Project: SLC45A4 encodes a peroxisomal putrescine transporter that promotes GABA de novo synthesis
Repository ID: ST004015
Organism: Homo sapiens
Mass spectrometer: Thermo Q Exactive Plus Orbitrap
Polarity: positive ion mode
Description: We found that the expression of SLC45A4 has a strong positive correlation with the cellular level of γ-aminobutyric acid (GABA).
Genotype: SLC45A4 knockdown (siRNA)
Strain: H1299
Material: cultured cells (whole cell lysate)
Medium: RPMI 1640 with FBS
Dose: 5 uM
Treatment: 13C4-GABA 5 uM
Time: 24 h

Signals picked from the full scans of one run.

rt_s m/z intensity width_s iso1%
122 295.158 6.2e4 21 -
122 218.154 5.2e4 16 -
122 403.232 3.4e4 12 -
122 358.200 3.2e4 15 -
123 240.131 1.2e5 23 -
123 399.250 1.1e5 19 -
123 147.080 1.0e5 14 -
123 198.185 7.5e4 25 -
123 165.091 4.6e4 18 -
123 227.954 4.5e4 6 -
123 269.208 3.5e4 17 -
123 221.138 3.4e4 12 -
123 150.063 3.3e4 8 -
123 226.180 2.4e5 15 -
123 117.102 2.1e5 11 -
123 105.034 1.1e5 17 -
123 118.065 6.5e4 17 -
123 266.175 5.1e4 12 -
123 168.025 4.1e4 11 -
123 329.243 4.0e4 7 -
123 157.083 1.7e5 6 -
123 284.185 1.6e5 12 -
123 207.159 1.5e5 13 -
123 388.211 1.5e5 9 -
123 238.201 1.4e5 7 -
123 322.186 1.4e5 8 -
123 124.076 1.3e5 9 -
123 310.222 1.2e5 18 -
123 381.253 1.2e5 21 -
123 431.384 1.0e5 5 -
123 196.154 9.0e4 10 -
123 191.128 8.8e4 14 -
123 278.131 8.4e4 18 -
123 101.060 7.6e4 19 -
123 291.252 7.6e4 19 -
123 203.091 7.3e4 18 -
123 367.237 6.3e4 17 -
123 96.045 5.6e4 38 -
123 172.133 5.5e4 21 -
123 436.341 5.5e4 8 -
123 336.310 5.1e4 15 -
123 322.258 4.9e4 17 -
123 238.165 4.9e4 13 -
123 238.180 4.9e4 12 -
123 181.169 4.6e4 15 -
123 324.201 4.4e4 15 -
123 186.112 4.4e4 13 -
123 142.976 4.2e4 10 -
123 196.118 4.1e4 15 -
123 296.243 4.0e4 3 -
123 214.180 4.0e4 14 -
123 384.325 3.7e4 7 -
123 129.018 3.5e4 14 -
123 84.064 3.5e4 14 -
124 163.968 1.8e5 39 -
124 192.138 1.3e5 14 -
124 371.315 1.3e5 25 -
124 129.102 1.1e5 7 -
124 235.154 1.1e5 16 -
124 157.049 9.6e4 12 -
124 256.154 9.3e4 87 -
124 179.128 7.7e4 6 -
124 306.263 7.4e4 9 -
124 142.123 7.2e4 27 -
124 110.060 7.1e4 6 -
124 207.017 7.0e4 4 -
124 168.102 7.0e4 22 -
124 94.046 5.9e4 6 -
124 296.206 5.5e4 14 -
124 316.321 5.1e4 9 -
124 172.097 4.9e4 9 -
124 240.144 4.7e4 16 -
124 202.013 4.5e4 11 -
124 169.133 4.0e4 8 -
124 280.175 3.7e4 8 -
124 308.206 3.6e4 8 -
124 154.123 3.2e4 10 -
124 308.279 2.6e5 17 18
124 165.112 1.2e5 7 -
124 301.212 7.4e4 16 -
124 194.997 7.0e4 3 -
124 182.117 6.3e4 85 -
124 267.171 6.2e4 12 -
124 368.264 6.0e4 14 -
124 249.206 5.5e4 11 -
124 237.169 4.8e4 12 -
124 266.196 4.7e4 8 -
124 227.211 4.6e4 16 -
124 302.196 4.5e4 20 -
124 178.986 4.3e4 5 -
124 193.002 1.8e5 4 -
124 309.227 1.3e5 15 -
124 224.186 1.2e5 18 -
124 388.341 1.0e5 29 -
124 135.102 9.5e4 11 -
124 208.169 9.2e4 12 -
124 293.195 7.8e4 15 -
124 268.211 7.6e4 16 -
124 155.118 7.2e4 55 -
124 182.138 6.7e4 6 -
124 324.274 6.5e4 17 -
124 352.305 6.4e4 14 -
124 180.159 6.0e4 11 -
124 109.093 5.1e4 3 -
124 172.169 4.5e4 8 -
124 282.191 4.3e4 13 -
125 102.034 1.8e5 10 -
125 165.965 1.2e5 28 -
125 326.253 1.2e5 16 -
125 111.039 9.9e4 6 -
125 122.096 7.4e4 43 -
125 310.201 7.4e4 7 -
125 167.106 6.6e4 8 -
125 208.154 6.4e4 13 -
125 324.238 4.9e4 6 -
125 363.227 4.1e4 14 -
125 167.964 7.9e4 32 -
125 191.164 7.5e4 13 -
125 279.101 6.2e4 72 -
125 700.571 5.4e4 4 -
125 326.378 1.4e5 4 -
125 298.346 8.9e4 4 -
125 738.505 6.0e4 3 -
126 833.587 2.2e5 4 -
126 412.777 1.8e5 7 66
126 214.253 1.1e5 4 -
126 274.274 1.1e5 6 -
126 748.525 1.0e5 4 70
126 640.678 8.9e4 4 -
126 742.572 8.1e4 4 -
126 410.761 8.1e4 4 -
126 480.344 8.0e4 3 -
126 508.303 7.9e4 3 -
126 156.102 4.6e4 14 -
126 818.636 2.6e5 6 60
126 650.438 2.2e5 3 43
126 312.362 2.1e5 4 -
126 530.287 1.8e5 3 -
126 360.362 1.7e5 4 -
126 284.331 1.6e5 4 -
126 244.263 1.4e5 5 -
126 844.651 1.4e5 5 -
126 798.597 1.4e5 4 45
126 482.324 1.3e5 4 -
126 160.042 1.3e5 4 -
126 627.533 1.2e5 4 -
126 728.520 1.1e5 5 -
126 830.565 1.0e5 5 -
126 352.132 1.0e5 5 -
126 416.373 9.8e4 8 -
126 886.629 9.0e4 4 -
126 242.284 7.6e4 4 -
126 855.574 7.1e4 4 -
126 432.280 7.0e4 4 -
126 550.350 6.7e4 3 -
126 558.318 6.1e4 4 -
126 888.642 6.1e4 3 -
126 861.616 5.9e4 4 -
126 209.138 5.3e4 5 -
126 676.454 5.2e4 3 -
126 186.185 5.1e4 9 -
126 720.587 2.4e5 4 41
126 689.558 2.3e5 4 27
126 678.505 2.3e5 4 44
126 794.603 2.0e5 4 62
126 752.556 2.0e5 5 49
126 230.247 1.8e5 4 -
126 794.566 1.8e5 5 60
126 524.335 1.7e5 4 -
126 766.571 1.6e5 4 60
126 345.327 1.5e5 4 -
126 256.299 1.4e5 4 -
126 309.126 1.4e5 5 -
126 387.394 1.3e5 5 -
126 716.557 1.2e5 3 42
126 358.367 1.2e5 4 -
126 678.469 1.2e5 4 -
126 880.588 1.2e5 4 59
126 385.753 1.1e5 6 46
126 480.308 1.1e5 4 -
126 764.520 1.1e5 3 -
126 482.360 1.1e5 4 -
126 822.598 9.8e4 4 -
126 731.605 9.8e4 4 -
126 158.190 9.2e4 3 -
126 343.295 8.9e4 4 -
126 690.506 8.4e4 4 -
126 283.175 7.8e4 5 -
126 434.339 7.6e4 4 -
126 508.375 7.0e4 3 -
126 270.315 6.3e4 2 -
126 520.337 5.6e4 2 -
126 790.534 5.4e4 3 -
126 800.614 2.4e5 4 63
126 152.107 2.4e5 5 -
126 320.341 2.4e5 4 48
126 344.227 2.2e5 4 -
126 639.676 2.2e5 4 -
126 156.138 2.0e5 7 -
126 742.535 1.9e5 4 47
126 770.602 1.7e5 4 40
126 772.619 1.6e5 4 40
126 804.550 1.6e5 5 47
126 796.618 1.6e5 4 51
126 401.410 1.5e5 4 -
126 792.554 1.4e5 4 -
126 692.556 1.3e5 4 -
126 388.253 1.3e5 5 -
126 391.777 1.1e5 5 -
126 729.589 1.1e5 4 -
126 813.680 1.1e5 4 -
126 822.634 1.0e5 4 54
126 222.232 9.3e4 5 -
126 707.136 9.2e4 3 94
126 831.568 9.1e4 1 -
126 890.661 8.8e4 4 -
126 858.595 8.4e4 4 -
126 838.558 8.0e4 4 -
126 550.386 7.4e4 3 -
126 302.305 7.1e4 6 -
126 780.587 6.9e4 3 -
126 544.338 6.7e4 3 -
126 258.279 6.5e4 4 -
126 824.612 6.3e4 2 -
126 423.769 6.1e4 4 -
126 776.578 6.1e4 3 -
126 778.574 5.5e4 3 -
127 740.521 2.6e5 5 52
127 716.521 2.0e5 4 51
127 902.573 1.9e5 4 48
127 796.581 1.9e5 4 55
127 750.540 1.8e5 4 54
127 854.572 1.6e5 4 -
127 892.677 1.4e5 4 48
127 860.613 1.2e5 4 -
127 792.587 1.1e5 4 57
127 824.649 1.1e5 4 59
127 494.323 1.0e5 4 -
127 692.522 1.0e5 4 -
127 811.663 9.5e4 4 -
127 174.149 9.4e4 6 -
127 867.666 8.7e4 5 -
127 858.550 8.4e4 7 -
127 840.572 8.2e4 4 -
127 144.175 8.1e4 3 -
127 884.609 7.8e4 5 -
127 132.106 7.7e4 5 -
127 411.769 7.6e4 6 -
127 812.542 7.4e4 5 -
127 186.221 7.2e4 3 -
127 856.581 7.2e4 2 -
127 336.109 7.1e4 3 -
127 290.269 6.7e4 3 -
127 690.541 6.6e4 3 -
127 518.321 6.1e4 4 -
127 636.495 6.0e4 2 -
127 454.292 4.4e4 3 -
127 298.096 2.2e5 6 -
127 626.663 1.8e5 4 -
127 335.346 1.7e5 5 60
127 415.425 1.5e5 5 -
127 183.061 1.5e5 67 -
127 788.541 1.4e5 4 60
127 157.097 9.8e4 5 -
127 261.130 9.0e4 5 -
127 634.479 8.7e4 4 -
127 345.830 7.3e4 4 -
127 237.196 7.1e4 10 -
127 823.600 6.5e4 3 -
127 318.300 6.3e4 4 -
127 852.558 6.3e4 4 -
127 526.314 6.2e4 3 -
127 196.126 2.5e5 6 -
127 398.761 1.4e5 7 46
127 762.526 1.2e5 4 49
127 240.152 8.5e4 4 -
127 845.655 8.1e4 6 66
127 793.555 8.0e4 4 -
127 914.660 5.3e4 3 -
128 725.556 1.2e5 6 -
128 790.558 9.2e4 4 71
128 241.203 8.3e4 3 -
128 316.001 7.4e4 59 -
128 295.158 4.0e4 199 -
129 130.086 1.3e5 17 -
129 155.154 5.1e4 2 -
129 244.190 2.6e5 6 -
129 89.060 1.2e5 7 -
129 133.086 1.0e5 8 -
129 120.048 1.5e5 8 -
129 176.989 1.0e5 7 -
129 202.038 8.5e4 7 -
129 368.264 4.9e4 79 -
129 208.154 4.6e4 107 -
130 80.021 2.4e5 8 -
130 266.173 5.8e4 6 -
130 258.992 4.1e4 5 -
131 302.243 9.3e4 5 -
131 129.052 4.8e4 23 -
131 431.384 3.9e4 12 -
131 352.305 3.8e4 2 -
131 408.308 6.0e4 38 -
131 199.169 4.2e4 225 -
131 72.081 5.2e4 45 -
131 356.990 4.8e4 54 -
131 289.248 3.7e4 2 -
132 239.175 5.8e4 7 -
132 83.050 3.9e4 52 -
132 113.071 3.8e4 3 -
132 196.952 3.7e4 53 -
132 196.154 1.8e5 11 -
132 112.979 7.9e4 61 -
132 420.278 7.1e4 28 -
132 196.004 5.0e4 54 -
132 140.107 3.9e4 106 -
132 84.064 3.4e4 91 -
132 379.993 2.5e5 57 -
132 203.223 8.5e4 10 -
132 384.207 6.8e4 59 -
132 211.012 5.3e4 11 -
132 388.211 5.2e4 58 -
132 445.383 4.6e4 3 -
132 98.072 3.4e4 4 -
133 252.159 4.5e4 4 -
133 286.248 3.6e4 26 -
133 239.977 6.6e4 37 -
133 128.954 5.2e4 28 -
133 165.001 4.1e4 53 -
133 181.133 3.5e4 40 -
133 228.971 3.2e4 10 -
133 406.279 2.3e5 20 20
133 158.154 1.2e5 20 -
133 344.983 5.3e4 23 -
133 188.175 4.6e4 43 -
133 144.138 4.3e4 7 -
133 146.165 3.9e4 20 -
133 258.169 3.5e4 14 -
133 273.189 3.3e4 4 -
134 444.379 1.3e5 24 -
134 247.004 1.1e5 50 -
134 89.108 6.0e4 59 -
134 168.138 4.1e4 64 -
134 179.995 3.7e4 54 -
134 101.108 1.9e5 67 -
134 146.019 4.3e4 27 -
134 267.171 3.6e4 3 -
134 243.044 3.5e4 3 -
135 125.107 1.6e5 9 -
135 245.042 6.6e4 61 -
135 195.031 5.8e4 64 -
135 337.983 5.5e4 54 -
135 195.044 4.9e4 58 -
135 273.189 3.7e4 9 -
136 367.237 3.6e4 48 -
136 202.027 3.2e4 2 -
137 263.984 5.5e4 27 -
137 240.999 4.7e4 53 -
137 296.957 5.7e4 39 -
137 378.959 3.9e4 23 -
137 183.149 3.8e4 59 -
137 181.169 3.4e4 7 -
137 161.092 3.8e4 5 -
137 111.056 3.3e4 3 -
138 129.094 1.3e5 9 -
138 181.982 5.0e4 56 -
138 404.992 4.7e4 47 -
138 315.963 4.5e4 55 -
138 262.113 3.9e4 31 -
138 207.028 3.8e4 15 -
139 239.089 4.7e4 56 -
139 80.989 3.6e4 61 -
139 164.967 3.6e4 54 -
139 225.997 6.4e4 57 -
139 168.118 4.2e4 6 -
139 364.016 1.0e5 56 -
139 260.044 9.2e4 58 -
139 401.206 9.1e4 57 -
139 167.013 6.8e4 63 -
139 278.955 4.2e4 47 -
139 202.144 3.4e4 5 -
139 245.971 3.4e4 12 -
140 147.076 5.4e4 8 -
140 102.055 3.8e4 31 -
140 201.026 2.3e5 60 -
140 335.181 3.9e4 53 -
140 184.133 3.3e4 9 -
141 237.978 5.3e4 56 -
141 202.000 4.4e4 57 -
141 267.171 3.5e4 61 -
141 449.337 3.9e4 29 -
141 98.072 3.8e4 5 -
141 373.175 3.5e4 20 -
141 158.996 1.6e5 60 -
141 420.970 1.3e5 53 -
141 340.021 8.3e4 60 -
141 186.043 5.3e4 60 -
142 237.944 3.4e4 5 -
142 224.979 1.5e5 53 -
142 365.135 8.1e4 60 -
142 178.035 3.3e4 41 -
